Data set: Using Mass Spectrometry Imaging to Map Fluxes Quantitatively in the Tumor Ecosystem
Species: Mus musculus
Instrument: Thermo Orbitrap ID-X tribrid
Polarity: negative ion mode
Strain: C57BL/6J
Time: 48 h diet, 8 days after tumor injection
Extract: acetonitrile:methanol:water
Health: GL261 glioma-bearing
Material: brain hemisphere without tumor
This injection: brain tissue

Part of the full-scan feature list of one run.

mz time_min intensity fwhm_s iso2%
115.032 3.07 2.2e3 15 -
142.998 3.07 1.9e3 33 -
135.030 3.10 2.0e4 11 -
369.061 3.10 1.3e4 11 -
99.926 3.10 6.9e3 28 -
119.035 3.10 6.8e3 11 -
243.057 3.10 6.1e3 17 -
130.931 3.10 5.6e3 35 -
110.025 3.10 5.3e3 8 -
378.091 3.10 2.7e3 13 -
190.035 3.10 2.3e3 15 -
376.084 3.10 2.1e3 13 -
243.055 3.10 2.1e3 11 -
375.081 3.10 1.8e3 11 -
143.035 3.14 1.4e4 8 -
127.076 3.14 9.2e3 10 -
189.077 3.14 5.2e3 15 -
146.046 3.14 5.1e3 34 -
328.045 3.14 4.2e3 15 -
377.088 3.14 3.5e3 13 -
265.044 3.14 3.3e3 15 -
377.122 3.14 3.2e3 11 -
132.929 3.14 2.9e3 64 -
376.119 3.14 2.6e3 9 -
372.105 3.14 2.2e3 17 -
94.030 3.14 1.9e3 32 -
375.115 3.14 1.9e3 10 -
794.547 3.14 1.8e3 41 -
151.040 3.14 1.8e3 13 -
306.058 3.17 2.2e4 15 -
243.059 3.17 1.6e4 13 -
131.035 3.17 5.2e3 19 -
381.006 3.17 4.0e3 11 -
315.088 3.17 3.5e3 17 -
135.028 3.17 3.5e3 17 -
82.030 3.17 2.8e3 23 -
255.228 3.17 2.1e3 47 -
303.083 3.17 2.1e3 11 -
200.056 3.17 2.0e3 17 -
493.150 3.17 1.9e3 13 -
312.078 3.17 1.8e3 15 -
252.093 3.20 3.2e4 13 -
250.086 3.20 2.6e4 15 -
194.906 3.20 1.8e4 24 -
189.040 3.20 1.6e4 7 -
249.082 3.20 1.6e4 13 -
138.041 3.20 1.1e4 7 -
487.132 3.20 1.0e4 11 -
289.068 3.20 8.5e3 13 -
110.025 3.20 7.8e3 11 -
247.076 3.20 7.7e3 17 -
99.926 3.20 7.6e3 19 -
246.072 3.20 6.3e3 15 -
495.159 3.20 6.1e3 11 -
314.085 3.20 5.7e3 15 -
425.014 3.20 5.7e3 17 -
112.022 3.20 4.4e3 13 -
495.119 3.20 4.4e3 13 -
233.030 3.20 3.3e3 84 -
279.039 3.20 3.3e3 13 -
313.081 3.20 3.2e3 15 -
102.056 3.20 3.1e3 21 -
493.154 3.20 3.0e3 7 -
256.960 3.20 3.0e3 17 -
189.004 3.20 2.8e3 23 -
454.151 3.20 2.7e3 13 -
115.041 3.20 2.4e3 15 -
311.075 3.20 2.3e3 13 -
152.035 3.20 2.3e3 13 -
417.079 3.20 2.2e3 15 -
297.095 3.20 2.2e3 9 -
150.059 3.20 2.0e3 17 -
718.024 3.20 1.8e3 13 -
491.147 3.20 1.8e3 7 -
503.187 3.20 1.7e3 7 -
112.986 3.23 3.1e4 173 -
223.103 3.23 1.3e4 15 -
248.079 3.23 1.2e4 17 -
93.029 3.23 1.1e4 7 -
221.096 3.23 7.0e3 15 -
220.093 3.23 6.5e3 15 -
121.029 3.23 5.9e3 15 -
322.114 3.23 5.2e3 17 -
496.162 3.23 4.5e3 13 -
93.019 3.23 4.3e3 19 -
72.993 3.23 4.2e3 13 -
98.025 3.23 3.9e3 35 -
117.928 3.23 3.8e3 17 -
494.156 3.23 3.4e3 13 -
415.137 3.23 3.0e3 11 -
387.127 3.23 2.7e3 7 -
388.131 3.23 2.3e3 11 -
504.150 3.23 2.1e3 9 -
327.064 3.23 1.9e3 9 -
455.086 3.23 1.8e3 30 -
140.035 3.23 1.8e3 24 -
502.992 3.23 1.8e3 17 -
154.998 3.23 1.7e3 11 -
433.040 3.23 1.7e3 17 -
237.092 3.26 1.4e4 13 -
222.100 3.26 1.3e4 15 -
146.046 3.26 1.1e4 13 -
224.107 3.26 1.1e4 15 -
139.044 3.26 1.0e4 9 -
77.970 3.26 9.7e3 34 -
136.033 3.26 9.5e3 19 -
225.110 3.26 9.3e3 15 -
379.101 3.26 8.5e3 13 22
148.052 3.26 7.3e3 15 -
78.967 3.26 5.7e3 30 -
123.902 3.26 4.8e3 42 -
149.056 3.26 4.6e3 15 -
151.062 3.26 4.5e3 13 -
401.083 3.26 3.7e3 13 -
87.045 3.26 3.3e3 75 -
503.147 3.26 3.0e3 11 -
74.025 3.26 2.6e3 17 -
481.163 3.26 2.6e3 7 -
386.123 3.26 2.0e3 15 -
435.089 3.26 1.8e3 17 -
91.021 3.29 1.4e4 9 -
157.013 3.29 1.0e4 11 60
78.959 3.29 7.6e3 23 -
136.028 3.29 7.3e3 13 -
147.030 3.29 6.8e3 17 -
116.934 3.29 3.0e3 32 -
73.029 3.29 3.0e3 17 -
245.078 3.29 2.3e3 17 -
381.007 3.29 2.2e3 13 -
104.018 3.29 2.2e3 11 -
78.918 3.32 1.6e4 9 -
322.988 3.32 1.6e4 9 94
293.052 3.32 6.2e3 11 28
140.919 3.32 6.2e3 7 -
333.014 3.32 3.8e3 7 -
140.048 3.32 3.3e3 11 -
178.051 3.32 3.1e3 28 -
334.017 3.32 3.0e3 9 -
95.035 3.32 2.6e3 13 -
332.019 3.32 2.6e3 9 -
219.090 3.32 2.4e3 17 -
198.054 3.32 2.4e3 9 -
80.916 3.35 2.3e4 9 -
270.946 3.35 2.1e4 15 85
165.019 3.35 9.6e3 19 -
121.029 3.35 6.2e3 11 -
142.917 3.35 5.9e3 13 -
102.020 3.35 4.8e3 11 -
169.849 3.35 3.8e3 11 -
167.851 3.35 3.3e3 17 -
331.016 3.35 3.1e3 13 -
180.842 3.35 2.9e3 7 -
346.119 3.35 2.6e3 17 -
254.933 3.35 2.6e3 13 -
169.098 3.35 2.5e3 26 -
330.012 3.35 2.4e3 9 -
252.935 3.35 2.3e3 17 -
332.010 3.35 2.2e3 11 -
225.055 3.35 1.9e3 15 -
178.844 3.38 2.5e3 9 -
103.022 3.38 2.0e3 40 -
199.092 3.42 1.1e4 8 -
130.931 3.42 6.6e3 17 -
254.882 3.42 2.9e3 17 -
252.884 3.42 2.8e3 13 -
158.016 3.42 2.5e3 17 -
93.009 3.42 2.3e3 76 -
276.966 3.42 1.9e3 11 -
100.986 3.42 1.8e3 21 -
194.096 3.45 8.1e3 17 -
191.086 3.45 7.9e3 17 -
189.079 3.45 3.5e3 19 -
194.906 3.48 3.5e4 8 -
154.947 3.48 2.7e4 13 -
93.001 3.48 2.6e4 54 -
164.070 3.48 2.3e4 11 -
192.089 3.48 1.2e4 19 -
173.009 3.48 9.6e3 19 -
193.092 3.48 6.7e3 19 -
190.082 3.48 5.7e3 15 -
117.929 3.48 5.7e3 15 -
344.035 3.48 5.4e3 40 -
114.936 3.48 5.0e3 61 -
99.020 3.48 3.2e3 19 -
732.362 3.48 3.1e3 30 -
294.179 3.48 2.8e3 32 -
169.849 3.48 2.5e3 6 -
80.965 3.48 2.3e3 13 -
514.675 3.48 2.0e3 19 -
171.103 3.48 1.9e3 103 -
105.044 3.48 1.8e3 67 -
283.264 3.51 2.8e4 102 -
75.962 3.51 2.0e4 164 -
199.092 3.51 1.9e4 10 -
219.015 3.51 1.3e4 70 -
722.353 3.51 1.2e4 15 -
254.698 3.51 8.2e3 44 -
198.954 3.51 6.6e3 61 -
134.036 3.51 6.2e3 34 -
121.029 3.51 6.0e3 31 -
372.971 3.51 5.3e3 29 -
414.876 3.51 3.9e3 25 -
171.139 3.51 3.6e3 42 -
135.050 3.51 3.3e3 8 -
820.575 3.51 3.0e3 23 -
177.034 3.51 2.9e3 34 -
117.019 3.51 2.8e3 36 -
79.957 3.51 2.7e3 10 -
185.004 3.51 2.7e3 21 -
168.050 3.51 2.6e3 10 -
193.072 3.51 2.4e3 15 -
155.947 3.51 2.3e3 15 -
315.023 3.51 2.2e3 26 -
515.681 3.51 2.0e3 28 -
245.097 3.51 2.0e3 15 -
482.255 3.51 2.0e3 33 -
197.958 3.51 1.9e3 40 -
89.941 3.51 1.9e3 40 -
311.169 3.51 1.9e3 66 -
93.973 3.51 1.8e3 30 -
718.355 3.51 1.8e3 15 -
83.025 3.54 1.5e4 100 -
336.899 3.54 9.1e3 32 -
165.075 3.54 6.5e3 6 -
166.052 3.54 6.3e3 38 -
731.695 3.54 6.1e3 21 -
258.921 3.54 4.8e3 32 -
126.904 3.54 3.1e3 106 -
255.229 3.54 3.0e3 34 -
116.934 3.54 2.5e3 15 -
766.533 3.54 2.0e3 19 -
256.370 3.54 1.9e3 49 -
172.958 3.57 3.0e4 17 -
236.005 3.57 2.2e4 57 -
104.043 3.57 1.3e4 47 -
235.954 3.57 6.6e3 25 -
185.022 3.57 4.8e3 21 -
112.988 3.57 4.1e3 19 -
335.902 3.57 3.1e3 27 -
194.940 3.57 2.8e3 13 -
124.991 3.57 2.6e3 11 -
188.032 3.57 2.5e3 17 -
125.900 3.57 2.3e3 15 -
162.982 3.57 2.0e3 51 -
242.025 3.57 1.9e3 42 -
95.980 3.61 3.4e4 8 -
93.001 3.61 2.5e4 13 -
708.345 3.61 1.0e4 11 -
92.022 3.61 6.6e3 11 -
147.045 3.61 6.4e3 10 -
87.009 3.61 5.9e3 13 -
96.985 3.61 5.1e3 41 -
105.936 3.61 1.8e3 31 -
145.014 3.64 8.0e3 11 -
731.699 3.64 4.8e3 8 -
83.014 3.64 3.5e3 44 -
80.965 3.64 2.4e3 36 -
338.037 3.64 2.3e3 13 -
191.020 3.67 3.5e4 10 -
85.029 3.67 1.6e4 90 -
722.353 3.67 1.3e4 19 -
77.970 3.67 8.6e3 32 -
88.040 3.67 5.6e3 13 -
474.843 3.67 3.4e3 27 -
192.911 3.67 2.4e3 29 -
337.898 3.67 2.4e3 25 -
292.892 3.67 2.1e3 25 -
237.008 3.67 2.1e3 21 -
135.050 3.67 2.1e3 19 -
156.944 3.67 2.1e3 31 -
89.941 3.67 1.9e3 13 -
154.947 3.70 2.7e4 21 -
99.926 3.70 1.4e4 29 -
272.883 3.70 1.3e4 25 -
130.931 3.70 8.2e3 17 -
190.036 3.70 7.2e3 21 -
123.902 3.70 6.8e3 15 -
155.002 3.70 6.2e3 49 -
255.019 3.70 6.0e3 27 -
155.947 3.70 3.0e3 13 -
396.865 3.70 2.8e3 27 -
173.957 3.70 2.6e3 27 -
275.935 3.70 2.4e3 27 -
273.883 3.70 2.2e3 27 -
105.044 3.70 2.1e3 15 -
365.036 3.70 1.9e3 21 -
257.026 3.70 1.9e3 32 -
790.543 3.70 1.8e3 11 -
834.534 3.70 1.8e3 17 -
315.024 3.70 1.8e3 25 -
117.929 3.73 7.2e3 25 -
98.025 3.73 5.2e3 36 -
93.019 3.73 4.3e3 27 -
102.056 3.73 3.9e3 56 -
149.045 3.73 3.6e3 17 -
132.929 3.73 3.2e3 53 -
79.030 3.73 2.0e3 10 -
95.980 3.77 3.2e4 60 -
96.977 3.77 2.4e4 109 -
173.009 3.77 1.5e4 29 -
293.176 3.77 1.0e4 156 -
195.906 3.77 7.2e3 27 -
276.932 3.77 7.2e3 33 -
87.009 3.77 6.6e3 17 -
254.011 3.77 6.0e3 21 -
92.022 3.77 5.8e3 11 -
99.020 3.77 3.1e3 25 -
114.934 3.77 3.0e3 31 -
254.010 3.77 2.5e3 29 -
794.559 3.77 2.5e3 21 -
350.860 3.77 2.4e3 25 -
450.949 3.77 1.9e3 29 -
93.001 3.80 2.4e4 28 -
156.006 3.80 1.3e4 6 -
145.014 3.80 9.8e3 17 -
237.125 3.80 8.9e3 154 -
134.036 3.80 7.9e3 23 -
105.019 3.80 7.9e3 8 -
260.036 3.80 7.7e3 27 -
130.087 3.80 5.3e3 32 -
155.046 3.80 4.4e3 19 -
169.098 3.80 4.2e3 32 -
121.041 3.80 3.9e3 10 -
281.249 3.80 3.6e3 88 -
100.986 3.80 3.5e3 32 -
142.998 3.80 3.5e3 27 -
227.202 3.80 3.2e3 97 -
253.032 3.80 2.8e3 32 -
93.973 3.80 2.1e3 11 -
721.393 3.80 1.8e3 17 -
717.692 3.83 2.6e4 15 -
625.040 3.83 4.5e3 15 -
154.036 3.83 3.8e3 13 -
199.170 3.83 3.6e3 84 -
348.033 3.83 3.3e3 22 -
148.040 3.83 2.7e3 88 -
718.717 3.83 2.6e3 26 -
717.020 3.83 2.6e3 10 -
715.035 3.83 2.6e3 17 -
294.994 3.83 2.1e3 40 -
78.959 3.86 3.4e4 17 -
707.676 3.86 8.4e3 13 -
108.020 3.86 6.7e3 10 -
284.268 3.86 5.8e3 86 -
136.890 3.86 4.6e3 21 -
345.023 3.86 4.1e3 17 -
716.038 3.86 3.7e3 15 -
253.217 3.86 3.5e3 77 -
632.047 3.86 3.4e3 13 -
717.040 3.86 3.2e3 17 -
625.289 3.86 3.0e3 28 -
714.368 3.86 2.8e3 10 -
127.897 3.86 2.7e3 10 -
155.039 3.86 2.2e3 11 -
191.056 3.86 1.8e3 36 -
134.894 3.89 3.3e4 8 -
156.006 3.89 2.2e4 8 -
125.900 3.89 7.2e3 11 -
132.868 3.89 4.4e3 8 -
96.970 3.89 4.4e3 34 -
78.743 3.89 4.0e3 17 -
135.894 3.89 4.0e3 11 -
78.781 3.89 3.7e3 19 -
78.706 3.89 3.5e3 17 -
721.728 3.89 3.1e3 13 31
713.023 3.89 2.4e3 17 -
721.057 3.89 2.1e3 15 -
713.700 3.89 2.0e3 21 -
727.369 3.89 2.0e3 15 -
78.818 3.89 1.8e3 17 -
136.892 3.93 2.3e4 6 -
78.706 3.93 5.4e3 17 -
78.743 3.93 5.2e3 17 -
187.097 3.93 2.5e3 21 -
109.024 3.93 2.1e3 15 -
631.796 3.93 1.9e3 24 -
134.893 3.96 1.3e4 7 -
108.020 3.96 1.2e4 15 -
154.036 3.96 1.1e4 15 -
155.039 3.96 5.1e3 13 -
92.022 3.96 4.9e3 16 -
624.788 3.96 3.6e3 17 -
686.140 3.96 3.4e3 13 -
632.298 3.96 3.0e3 22 -
722.690 3.96 2.3e3 9 -
691.158 3.96 1.8e3 9 -
78.958 3.99 6.7e3 26 -
342.567 3.99 5.9e3 9 -
152.994 3.99 5.4e3 25 -
686.144 3.99 4.1e3 7 -
152.023 3.99 2.8e3 15 -
345.076 3.99 2.3e3 9 -
632.549 3.99 2.3e3 15 -
214.022 3.99 2.3e3 17 -
139.043 3.99 1.9e3 7 -
134.047 4.02 8.7e3 25 -
178.072 4.02 6.8e3 15 -
102.020 4.02 5.0e3 34 -
209.989 4.02 2.2e3 7 -
272.085 4.05 2.0e4 16 -
